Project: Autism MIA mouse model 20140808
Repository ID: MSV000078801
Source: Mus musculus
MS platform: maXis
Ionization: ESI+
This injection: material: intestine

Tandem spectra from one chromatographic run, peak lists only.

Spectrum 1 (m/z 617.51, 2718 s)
617.43 1000; 614.35 531; 615.57 497; 615.37 462; 153.06 441; 615.51 372; 615.86 352; 143.11 338; 617.60 331; 615.44 317; 614.55 303; 614.96 303; 421.20 297; 508.35 297

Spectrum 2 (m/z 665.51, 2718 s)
227.20 1000; 476.83 984; 663.42 984; 311.18 887; 61.98 855; 301.22 855; 204.14 839; 665.51 823; 645.60 774; 243.92 758; 252.27 758; 576.39 758; 262.26 726; 135.00 709

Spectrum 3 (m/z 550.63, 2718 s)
550.62 1000; 398.78 698; 346.89 656; 384.79 583; 409.65 562; 229.16 490; 548.46 490; 550.39 490; 485.36 469; 352.04 438; 396.80 438; 408.76 438; 369.28 427; 387.73 427

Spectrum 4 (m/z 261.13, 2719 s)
261.13 1000; 246.14 370; 217.14 345; 261.03 291; 153.15 285; 259.11 279; 247.12 267; 249.62 260; 181.00 224; 131.00 218; 188.99 218; 237.92 206; 259.01 200; 259.08 200

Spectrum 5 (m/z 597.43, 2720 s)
597.44 1000; 595.36 560; 594.91 420; 545.37 413; 563.89 378; 177.08 371; 528.25 371; 158.96 364; 90.97 350; 367.20 350; 463.19 350; 122.10 329; 129.99 329; 414.80 329

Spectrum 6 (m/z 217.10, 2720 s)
217.10 1000; 108.41 455; 164.99 455; 99.03 411; 215.06 384; 217.13 339; 150.00 286; 99.11 250; 69.77 232; 168.49 232; 173.10 232; 217.04 188

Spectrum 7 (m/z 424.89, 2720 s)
423.27 1000; 425.29 530; 217.11 402; 83.42 379; 133.05 364; 313.20 364; 288.93 356; 197.19 341; 289.14 341; 385.24 333; 173.14 326; 355.23 311; 403.36 311; 413.95 303

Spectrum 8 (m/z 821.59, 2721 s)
821.60 1000; 810.60 430; 818.57 296; 819.57 281; 184.09 270; 817.63 267; 380.57 244; 643.48 233; 790.52 196; 818.67 185; 434.88 174; 534.25 174; 639.48 174; 682.13 170

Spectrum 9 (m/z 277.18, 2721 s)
277.18 1000; 275.11 473; 158.85 393; 277.14 393; 192.14 384; 262.16 375; 275.14 357; 179.98 322; 130.96 312; 168.96 277; 211.99 277; 236.96 277; 248.12 268; 254.08 268

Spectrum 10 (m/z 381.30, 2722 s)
381.29 1000; 379.28 362; 381.22 349; 147.12 342; 366.24 329; 381.25 329; 207.14 322; 228.18 255; 338.34 242; 195.05 235; 221.01 235; 298.82 235; 379.09 235; 116.30 228

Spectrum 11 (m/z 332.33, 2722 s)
332.34 1000; 241.28 472; 119.09 463; 319.76 444; 315.83 417; 225.15 361; 240.27 361; 250.16 324; 251.89 324; 244.93 296; 285.09 278; 91.86 269; 235.13 269; 330.21 259

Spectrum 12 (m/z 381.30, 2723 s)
381.30 1000; 379.26 443; 155.96 323; 315.23 291; 238.00 272; 86.53 266; 280.10 266; 125.00 260; 381.38 260; 381.14 253; 227.96 240; 105.96 228; 107.97 228; 174.93 228

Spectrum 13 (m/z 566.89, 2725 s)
158.96 1000; 226.95 829; 430.91 657; 362.92 650; 544.00 428; 530.77 421; 567.25 414; 90.98 379; 142.95 379; 261.17 379; 545.02 379; 563.48 364; 308.31 343; 195.15 329

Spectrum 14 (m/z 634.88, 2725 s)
158.96 1000; 327.23 510; 498.91 510; 633.14 438; 227.95 405; 226.95 392; 430.91 386; 589.48 373; 184.07 346; 362.93 346; 632.90 333; 475.47 294; 546.36 274; 632.65 274

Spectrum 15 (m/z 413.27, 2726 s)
413.27 1000; 413.33 653; 206.20 430; 413.21 430; 319.32 413; 128.95 380; 387.85 380; 189.02 347; 410.37 339; 264.27 298; 277.97 281; 345.16 281; 410.21 281; 157.07 256

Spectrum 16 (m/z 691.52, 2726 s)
691.46 1000; 691.52 813; 691.91 561; 691.57 447; 158.96 431; 663.52 431; 688.96 423; 489.21 406; 687.48 366; 270.98 358; 691.27 358; 490.21 342; 184.07 333; 574.85 333

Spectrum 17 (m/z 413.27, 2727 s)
413.27 1000; 413.32 514; 135.12 239; 81.16 234; 393.33 229; 411.27 225; 411.18 197; 228.92 193; 350.35 188; 301.15 183; 370.18 183; 411.35 183; 202.63 179; 257.22 170

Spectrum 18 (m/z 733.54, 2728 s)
733.55 1000; 184.08 254; 668.60 228; 667.54 157; 450.28 152; 731.45 144; 731.58 144; 228.96 139; 668.67 131; 449.36 128; 226.97 123; 139.11 120; 451.32 120; 702.39 120

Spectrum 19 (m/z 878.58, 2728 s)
878.60 1000; 627.52 540; 146.98 525; 810.61 468; 751.52 446; 270.97 410; 876.18 410; 430.90 388; 874.79 388; 876.56 388; 265.97 381; 465.20 360; 814.88 360; 158.96 353

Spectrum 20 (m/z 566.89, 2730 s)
430.92 1000; 362.92 860; 564.45 837; 362.92 802; 58.34 663; 566.89 640; 140.05 616; 270.27 593; 158.97 582; 564.37 558; 544.05 535; 118.44 523; 252.27 523; 103.77 512

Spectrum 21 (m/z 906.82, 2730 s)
770.87 1000; 226.95 854; 906.51 811; 294.94 802; 430.91 715; 702.87 707; 207.99 595; 158.97 517; 837.70 509; 362.92 491; 110.02 466; 519.23 466; 593.47 457; 748.16 457

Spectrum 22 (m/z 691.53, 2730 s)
689.50 1000; 691.51 819; 226.96 756; 691.47 599; 621.90 449; 450.98 433; 486.92 433; 216.92 394; 294.94 394; 691.92 386; 237.58 346; 523.45 331; 691.49 331; 104.10 323

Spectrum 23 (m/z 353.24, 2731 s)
353.24 1000; 176.07 254; 331.30 249; 353.31 243; 313.29 238; 158.96 232; 351.30 232; 308.91 221; 129.99 215; 216.92 210; 353.16 210; 198.12 204; 295.28 204; 252.13 199

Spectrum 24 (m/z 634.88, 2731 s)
633.14 1000; 226.95 856; 362.92 494; 632.43 418; 635.13 325; 84.38 270; 430.91 262; 628.98 253; 226.99 219; 158.96 215; 288.44 207; 454.16 207; 209.13 198; 634.86 194

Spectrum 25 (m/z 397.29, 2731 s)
397.31 1000; 397.29 508; 395.25 332; 327.22 306; 284.23 244; 379.31 233; 380.32 233; 397.24 197; 184.07 192; 313.16 192; 395.33 171; 328.23 161; 300.21 155; 397.20 150

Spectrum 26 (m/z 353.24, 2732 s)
353.24 1000; 338.36 205; 216.07 177; 276.90 173; 321.24 173; 309.22 169; 123.12 157; 285.17 157; 223.91 126; 173.34 122; 334.61 118; 340.10 118; 240.92 106; 313.31 98

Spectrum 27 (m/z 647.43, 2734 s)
628.61 1000; 644.60 775; 645.49 648; 647.48 604; 264.27 595; 647.42 595; 262.26 541; 630.62 522; 200.95 487; 580.47 487; 481.31 450; 644.42 441; 578.28 423; 184.09 414

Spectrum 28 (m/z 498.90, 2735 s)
226.95 1000; 158.96 645; 496.31 283; 156.99 273; 455.37 247; 103.95 237; 147.07 237; 129.03 232; 498.81 232; 321.26 222; 362.91 222; 422.06 222; 431.94 217; 489.45 217

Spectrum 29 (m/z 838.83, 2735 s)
184.08 1000; 835.67 737; 836.63 576; 226.95 572; 836.65 522; 836.67 469; 146.98 383; 836.53 383; 294.94 325; 653.61 313; 838.63 300; 838.70 280; 430.91 251; 702.85 247

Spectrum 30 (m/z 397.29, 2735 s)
397.28 1000; 327.23 428; 264.27 314; 329.26 314; 397.39 307; 379.31 300; 397.32 300; 166.98 286; 395.21 271; 395.33 264; 319.30 257; 301.21 250; 296.34 243; 186.14 229

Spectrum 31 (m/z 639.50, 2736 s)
639.50 1000; 619.96 342; 569.31 337; 606.91 310; 636.15 304; 639.54 304; 325.23 288; 288.31 255; 161.43 245; 636.87 245; 639.42 245; 162.60 239; 637.49 239; 639.10 239

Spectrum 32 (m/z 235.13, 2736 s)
235.13 1000; 136.06 468; 189.88 422; 178.12 395; 235.07 385; 122.59 376; 233.12 367; 161.11 339; 183.87 339; 151.87 330; 189.14 257; 213.01 229; 180.74 156; 55.06 55

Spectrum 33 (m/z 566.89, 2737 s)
362.92 1000; 226.95 800; 158.96 517; 61.03 497; 294.96 441; 430.91 421; 140.29 379; 159.00 365; 544.01 365; 567.25 352; 534.33 331; 159.99 290; 295.95 290; 563.87 290

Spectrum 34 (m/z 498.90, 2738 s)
226.95 1000; 497.26 260; 132.44 244; 362.92 216; 158.96 204; 386.24 204; 172.98 192; 363.94 188; 496.31 184; 407.02 180; 199.55 172; 129.19 168; 305.23 168; 496.36 164

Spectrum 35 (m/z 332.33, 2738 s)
332.33 1000; 265.96 350; 332.24 209; 130.00 198; 290.93 175; 240.27 160; 230.91 141; 74.73 137; 250.91 137; 280.95 133; 97.16 114; 274.30 91; 275.60 87; 307.18 84

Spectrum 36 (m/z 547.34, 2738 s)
545.40 1000; 545.37 763; 547.34 651; 547.45 533; 481.29 368; 222.15 349; 510.83 322; 141.09 309; 543.01 309; 211.35 296; 233.16 296; 500.98 290; 544.42 283; 547.61 283

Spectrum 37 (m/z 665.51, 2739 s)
663.44 1000; 661.46 897; 665.52 833; 396.99 744; 623.38 718; 644.59 641; 135.12 628; 270.98 615; 133.09 603; 232.90 603; 333.14 590; 535.99 590; 354.98 577; 628.90 577

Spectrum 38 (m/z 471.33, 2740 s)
471.35 1000; 133.01 395; 132.99 350; 149.26 338; 135.00 325; 339.29 299; 301.08 293; 79.40 280; 50.91 274; 201.71 274; 165.09 268; 228.41 268; 261.12 261; 147.12 255

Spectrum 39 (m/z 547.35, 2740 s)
545.36 1000; 547.35 952; 545.26 460; 345.25 436; 210.18 411; 101.16 403; 221.08 387; 545.41 371; 443.17 363; 448.84 339; 152.02 331; 545.47 331; 541.38 323; 209.05 314

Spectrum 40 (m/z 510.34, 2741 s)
507.30 1000; 510.34 646; 508.34 441; 165.01 433; 242.93 394; 309.18 362; 442.91 346; 285.03 331; 443.34 323; 244.89 315; 304.97 315; 444.29 307; 441.30 283; 246.88 276

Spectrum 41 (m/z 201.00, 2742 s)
150.98 1000; 199.00 965; 201.01 912; 160.97 729; 149.97 506; 148.98 477; 170.09 388; 158.97 382; 132.97 329; 200.96 323; 161.97 312; 130.97 294; 156.83 288; 178.99 282

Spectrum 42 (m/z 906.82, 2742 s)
226.95 1000; 208.00 393; 906.66 369; 903.55 359; 164.02 354; 903.67 354; 906.53 350; 770.86 335; 634.90 296; 904.59 296; 410.85 286; 836.67 281; 209.03 272; 519.88 243

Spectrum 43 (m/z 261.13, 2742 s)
261.13 1000; 175.96 417; 195.30 417; 61.11 391; 178.99 365; 181.02 356; 176.13 339; 168.03 330; 261.19 287; 260.98 270; 190.98 244; 261.36 78; 166.24 52

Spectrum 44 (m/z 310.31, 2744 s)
310.31 1000; 223.21 789; 275.30 789; 264.16 761; 170.15 747; 123.12 718; 195.07 648; 310.04 620; 275.29 578; 310.14 564; 55.78 549; 135.01 507; 278.18 479; 136.88 465

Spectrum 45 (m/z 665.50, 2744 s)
665.50 1000; 663.43 746; 327.23 631; 662.95 482; 663.34 430; 385.30 404; 193.03 395; 359.26 386; 281.16 377; 527.33 377; 551.69 377; 149.03 368; 386.23 368; 530.28 360

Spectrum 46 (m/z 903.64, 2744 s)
226.95 1000; 208.00 646; 430.91 640; 903.64 520; 653.49 440; 778.60 440; 836.69 420; 120.75 393; 424.91 380; 835.69 380; 838.88 380; 262.05 360; 696.86 347; 862.07 347

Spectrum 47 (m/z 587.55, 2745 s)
587.41 1000; 587.54 465; 226.94 359; 266.30 318; 316.24 312; 426.32 312; 310.91 288; 164.93 259; 561.90 259; 563.42 247; 250.18 241; 258.38 241; 477.25 241; 172.09 235

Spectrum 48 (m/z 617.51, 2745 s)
617.42 1000; 615.47 987; 455.62 842; 106.11 724; 615.44 697; 617.49 684; 373.17 619; 603.48 619; 235.12 605; 270.98 605; 252.27 579; 573.42 566; 497.28 526; 481.90 513

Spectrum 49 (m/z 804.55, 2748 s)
184.07 1000; 804.55 421; 226.95 156; 185.08 132; 135.00 105; 125.00 103; 121.10 102; 146.98 102; 802.58 102; 667.18 95; 668.58 95; 509.66 92; 430.91 89; 605.58 89

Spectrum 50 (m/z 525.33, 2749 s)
525.33 1000; 522.58 808; 500.64 483; 506.39 483; 525.41 483; 500.30 442; 203.14 392; 402.34 392; 283.23 358; 522.86 358; 142.93 350; 455.30 350; 463.25 333; 489.31 333

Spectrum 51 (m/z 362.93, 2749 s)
158.96 1000; 226.95 940; 227.95 590; 223.09 419; 361.20 410; 185.32 402; 218.09 359; 361.13 342; 159.97 325; 290.14 325; 91.06 316; 298.04 316; 360.21 308; 361.27 308

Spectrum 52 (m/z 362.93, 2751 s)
226.95 1000; 158.98 395; 361.24 335; 180.99 322; 149.03 296; 294.93 296; 360.39 296; 197.49 290; 319.01 276; 360.35 270; 363.18 270; 200.19 250; 342.27 237; 158.96 230

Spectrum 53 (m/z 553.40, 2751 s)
550.63 1000; 551.64 878; 553.40 696; 489.89 487; 251.50 391; 483.24 391; 483.27 391; 485.03 374; 536.56 374; 551.31 374; 274.16 365; 334.03 365; 265.96 348; 489.23 348

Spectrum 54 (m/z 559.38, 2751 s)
559.39 1000; 515.60 536; 557.42 527; 525.86 518; 556.39 473; 172.12 464; 429.33 446; 369.56 409; 524.38 391; 525.31 382; 559.47 373; 240.91 364; 557.35 345; 230.62 336

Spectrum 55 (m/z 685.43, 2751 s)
683.55 1000; 685.60 958; 685.45 916; 262.27 789; 648.92 789; 358.26 732; 239.15 690; 104.11 676; 226.96 662; 277.17 648; 618.51 634; 358.31 620; 519.53 620; 378.91 606

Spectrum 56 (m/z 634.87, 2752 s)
633.15 1000; 226.95 784; 635.14 633; 498.91 413; 430.91 404; 158.96 395; 362.92 376; 631.44 307; 328.21 293; 481.62 284; 599.39 252; 632.45 248; 598.90 243; 90.97 229

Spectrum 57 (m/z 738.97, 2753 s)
738.97 1000; 736.56 572; 736.52 541; 735.54 522; 668.60 484; 667.52 459; 670.61 409; 668.59 377; 506.69 358; 668.53 340; 735.61 333; 498.90 327; 158.96 321; 565.45 321

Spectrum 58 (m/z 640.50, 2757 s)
640.49 1000; 607.37 881; 385.09 776; 430.90 761; 607.91 761; 272.17 746; 227.95 716; 623.51 702; 117.37 687; 588.93 687; 361.17 672; 420.22 657; 640.63 657; 565.92 642

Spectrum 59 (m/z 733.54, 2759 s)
733.54 1000; 665.52 477; 184.07 323; 226.96 289; 731.51 277; 135.00 234; 306.20 234; 668.51 234; 731.59 234; 104.10 217; 733.61 217; 730.54 213; 430.92 200; 379.24 196

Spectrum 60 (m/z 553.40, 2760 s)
553.40 1000; 550.63 530; 551.63 466; 551.36 315; 518.86 269; 520.83 237; 551.85 237; 239.20 233; 162.13 228; 415.27 192; 419.11 192; 284.97 183; 298.35 183; 421.38 183

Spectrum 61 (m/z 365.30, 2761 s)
365.30 1000; 158.96 694; 226.95 619; 106.78 381; 365.35 356; 179.15 331; 365.19 319; 242.39 294; 349.81 288; 54.36 281; 298.23 275; 347.26 269; 363.32 262; 163.96 256

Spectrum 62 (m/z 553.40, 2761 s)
553.41 1000; 550.64 904; 551.63 808; 551.37 455; 485.20 378; 550.99 378; 517.24 365; 534.40 340; 411.21 308; 520.81 308; 529.31 295; 297.35 289; 489.24 289; 550.35 289

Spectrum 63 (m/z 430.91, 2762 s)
226.96 1000; 261.29 345; 365.31 295; 366.31 280; 90.98 265; 158.97 265; 311.30 240; 294.96 225; 294.93 220; 53.11 215; 366.34 210; 428.23 210; 393.30 200; 429.23 200

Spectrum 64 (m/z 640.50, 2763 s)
640.50 1000; 226.95 811; 571.25 778; 629.62 611; 256.24 589; 606.41 589; 331.73 533; 252.85 522; 283.27 522; 606.90 500; 282.28 489; 158.96 467; 485.18 467; 637.50 467

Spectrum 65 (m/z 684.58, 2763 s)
270.97 1000; 400.07 907; 384.38 870; 617.52 870; 621.47 870; 615.50 796; 618.50 796; 681.40 778; 210.12 759; 549.33 759; 684.59 759; 646.64 741; 646.60 704; 373.21 666

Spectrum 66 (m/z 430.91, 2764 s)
226.95 1000; 90.98 296; 158.96 270; 61.50 254; 365.30 254; 158.91 243; 227.96 238; 429.31 233; 157.08 228; 311.30 217; 226.99 212; 366.33 212; 294.94 206; 426.63 206

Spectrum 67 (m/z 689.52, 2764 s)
689.52 1000; 617.53 81; 689.63 81; 362.92 79; 115.29 71; 686.44 69; 353.27 65; 467.23 65; 353.10 61; 638.11 60; 265.96 58; 267.27 57; 618.10 57; 669.87 57

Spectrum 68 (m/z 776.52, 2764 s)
776.51 1000; 776.57 780; 774.54 660; 774.63 660; 571.47 620; 129.09 560; 774.85 560; 464.26 550; 593.43 540; 120.97 530; 135.11 520; 109.10 510; 184.10 510; 427.30 510

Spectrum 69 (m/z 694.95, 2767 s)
694.95 1000; 691.46 394; 692.48 350; 692.55 350; 647.07 339; 353.24 333; 177.11 290; 558.22 284; 303.18 279; 271.98 257; 453.27 257; 694.61 257; 353.32 251; 540.52 251

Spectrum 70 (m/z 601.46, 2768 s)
601.46 1000; 226.95 391; 598.91 391; 104.11 379; 308.40 323; 158.96 311; 183.99 304; 422.27 298; 245.07 292; 267.29 292; 430.92 292; 493.80 286; 564.33 280; 598.87 280

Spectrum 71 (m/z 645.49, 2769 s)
645.49 1000; 643.60 105; 628.59 103; 264.26 101; 645.59 99; 642.41 96; 157.08 92; 250.92 92; 262.25 86; 304.45 86; 642.57 86; 250.24 83; 642.44 83; 230.94 81

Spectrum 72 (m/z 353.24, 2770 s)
353.24 1000; 353.27 807; 125.00 514; 261.65 459; 351.22 422; 313.27 413; 216.91 395; 118.94 385; 217.09 385; 293.24 376; 331.34 367; 163.03 349; 217.04 349; 351.20 349

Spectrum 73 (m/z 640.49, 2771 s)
432.90 1000; 226.96 984; 367.39 984; 640.54 869; 129.99 820; 638.70 820; 513.21 787; 640.50 787; 265.95 754; 609.18 754; 242.93 738; 437.18 738; 506.89 738; 570.32 738

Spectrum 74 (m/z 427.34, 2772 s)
427.34 1000; 226.95 757; 425.34 373; 357.14 270; 165.10 254; 425.44 249; 295.08 243; 167.05 232; 408.39 232; 128.43 227; 356.25 227; 158.96 222; 154.69 195; 271.23 189

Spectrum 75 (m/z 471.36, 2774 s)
471.37 1000; 469.38 699; 470.96 645; 265.96 436; 471.28 306; 471.64 285; 268.48 280; 226.96 258; 471.04 258; 469.34 237; 153.00 231; 432.25 231; 468.40 226; 75.61 220

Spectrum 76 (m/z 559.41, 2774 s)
559.41 1000; 151.17 327; 557.45 264; 91.50 250; 239.66 232; 557.40 223; 555.78 218; 556.35 218; 244.88 209; 473.36 209; 534.66 209; 508.15 200; 555.85 200; 501.36 191

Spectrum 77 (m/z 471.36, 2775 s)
471.36 1000; 469.38 602; 215.10 511; 471.29 459; 265.98 444; 471.62 391; 129.98 376; 429.13 361; 270.99 346; 401.16 346; 467.81 346; 471.50 346; 470.98 331; 265.96 316

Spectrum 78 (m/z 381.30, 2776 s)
381.29 1000; 379.26 735; 271.63 487; 338.37 461; 285.16 385; 173.08 376; 244.92 359; 327.23 359; 379.21 359; 146.56 350; 379.17 325; 135.01 316; 158.97 299; 366.20 291

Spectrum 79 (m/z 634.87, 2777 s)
226.95 1000; 158.96 917; 362.93 798; 363.92 661; 563.47 595; 430.91 571; 431.91 405; 570.78 292; 599.42 292; 632.94 292; 312.90 286; 608.68 280; 198.27 274; 145.08 262

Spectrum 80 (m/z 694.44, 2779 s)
694.45 1000; 677.41 143; 517.85 128; 692.62 128; 226.95 126; 267.12 115; 690.52 115; 321.22 113; 541.67 113; 694.56 111; 353.23 109; 673.12 109; 385.27 107; 515.46 104

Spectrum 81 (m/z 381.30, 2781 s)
381.30 1000; 243.94 207; 184.17 198; 222.89 194; 379.27 190; 174.94 185; 228.88 185; 292.71 185; 69.46 181; 164.95 168; 296.20 168; 381.12 168; 337.17 164; 200.45 142

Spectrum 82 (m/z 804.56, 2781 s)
184.07 1000; 804.55 740; 802.56 395; 800.57 260; 619.46 250; 668.59 206; 602.83 186; 138.26 182; 736.53 182; 489.24 179; 81.56 176; 669.91 172; 585.64 162; 723.56 162

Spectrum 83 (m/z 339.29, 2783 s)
339.29 1000; 111.12 435; 337.25 420; 135.00 366; 161.07 359; 255.11 359; 125.00 328; 237.23 305; 139.14 298; 339.35 282; 246.17 260; 252.14 244; 337.11 214; 253.30 198

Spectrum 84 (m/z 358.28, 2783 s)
358.28 1000; 251.65 508; 340.18 375; 237.13 333; 342.26 308; 261.03 300; 120.08 292; 358.39 283; 153.06 275; 357.97 242; 262.51 192; 261.57 183; 358.36 158; 259.01 142

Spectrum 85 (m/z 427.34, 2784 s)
226.95 1000; 427.34 789; 242.29 349; 169.05 313; 146.11 301; 167.06 283; 411.31 271; 425.34 265; 218.19 259; 427.28 259; 221.91 253; 418.17 253; 326.30 247; 384.11 241

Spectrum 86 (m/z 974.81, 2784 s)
226.95 1000; 430.92 836; 835.66 609; 702.87 555; 126.09 455; 243.95 455; 723.52 455; 839.82 446; 498.91 436; 810.59 427; 838.83 427; 840.83 427; 652.64 418; 776.59 409

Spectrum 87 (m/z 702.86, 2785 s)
226.95 1000; 430.92 744; 184.07 684; 673.44 393; 430.97 380; 702.56 367; 339.30 350; 672.44 338; 576.39 312; 364.25 308; 561.52 299; 672.92 286; 227.00 252; 702.53 248

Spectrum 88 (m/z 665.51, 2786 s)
311.30 1000; 665.50 784; 663.43 757; 662.45 729; 661.47 703; 265.26 676; 226.95 662; 304.85 662; 270.98 635; 280.26 622; 371.16 622; 644.62 608; 432.91 581; 515.23 567

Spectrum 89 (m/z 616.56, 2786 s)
616.56 1000; 613.42 905; 313.28 579; 612.90 579; 614.37 568; 580.35 474; 584.54 463; 449.29 453; 240.25 442; 585.59 442; 600.55 442; 283.29 421; 503.21 421; 142.94 411

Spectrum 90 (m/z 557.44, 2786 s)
557.44 1000; 554.39 711; 142.93 359; 555.84 327; 553.48 321; 352.97 314; 162.95 308; 314.20 308; 158.96 301; 135.01 295; 126.47 263; 521.36 231; 555.40 231; 553.40 224

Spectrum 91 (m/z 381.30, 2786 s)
381.29 1000; 379.26 282; 327.19 166; 124.04 162; 341.40 159; 177.96 149; 254.89 149; 338.32 143; 359.28 140; 338.34 136; 102.09 133; 321.35 127; 336.65 123; 277.97 120
